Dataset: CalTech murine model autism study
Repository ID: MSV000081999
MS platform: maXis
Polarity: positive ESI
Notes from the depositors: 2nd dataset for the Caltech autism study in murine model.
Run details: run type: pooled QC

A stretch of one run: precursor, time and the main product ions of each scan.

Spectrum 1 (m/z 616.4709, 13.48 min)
large (> 30 %): 616.475 | small (≤ 10 %): 149.096 150.098 204.102 336.157 337.167 362.170 418.242 446.263 460.286 488.313 601.452 613.521 614.412

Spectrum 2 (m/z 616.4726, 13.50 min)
large (> 30 %): 616.472 | small (≤ 10 %): 149.094 174.094 204.099 216.136 336.159 337.162 362.173 404.221 460.284 488.318 530.361 613.498 614.403

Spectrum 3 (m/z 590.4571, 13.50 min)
large (> 30 %): 310.309 587.549 588.551 590.457 | medium (10–30 %): 294.108 308.127 322.144 378.203 | small (≤ 10 %): 278.113 280.133 311.313 327.339 364.192 448.281

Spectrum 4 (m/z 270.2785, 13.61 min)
large (> 30 %): 270.281 | small (≤ 10 %): 124.086 189.115 193.193 207.136 228.223 228.258 255.121

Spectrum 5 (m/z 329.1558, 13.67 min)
large (> 30 %): 329.155 | medium (10–30 %): 97.061 165.893 263.889 299.258 327.119 | small (≤ 10 %): 96.014 118.041 226.939 230.889 235.206 239.896 258.916 327.176

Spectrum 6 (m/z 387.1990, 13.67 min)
large (> 30 %): 385.186 385.232 387.198 | medium (10–30 %): 138.049 181.087 193.012 234.898 311.203 329.167 339.331 341.188 385.285 | small (≤ 10 %): 157.080 218.849

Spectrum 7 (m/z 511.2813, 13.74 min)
large (> 30 %): 142.936 | medium (10–30 %): 256.259 283.261 508.206 | small (≤ 10 %): 81.029 137.051 162.941 214.141 255.128 328.356 382.176 494.503 509.220 509.267

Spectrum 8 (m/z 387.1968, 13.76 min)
large (> 30 %): 385.253 387.200 | medium (10–30 %): 86.058 229.885 255.122 341.192 380.658 385.166 | small (≤ 10 %): 138.067 197.128 223.059 237.113 240.954 309.284

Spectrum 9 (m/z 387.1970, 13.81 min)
large (> 30 %): 387.199 | medium (10–30 %): 180.975 341.195 385.180 385.257 | small (≤ 10 %): 179.101 186.022 219.095 229.068 233.187 239.087 288.065 331.306 342.192

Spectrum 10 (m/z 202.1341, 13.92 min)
large (> 30 %): 120.056 202.136 | medium (10–30 %): 122.070 135.996 159.981 179.982 | small (≤ 10 %): 82.941 122.051 124.010 133.970 146.071

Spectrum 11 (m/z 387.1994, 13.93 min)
large (> 30 %): 385.254 387.199 | medium (10–30 %): 341.197 385.223 | small (≤ 10 %): 101.069 119.086 162.051 211.067 304.314 324.226 331.266 343.157 364.245 385.184

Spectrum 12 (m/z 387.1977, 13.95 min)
large (> 30 %): 385.259 387.202 | medium (10–30 %): 222.040 385.182 385.304 | small (≤ 10 %): 122.034 137.059 138.066 140.961 145.106 281.248 283.151 307.153 313.282
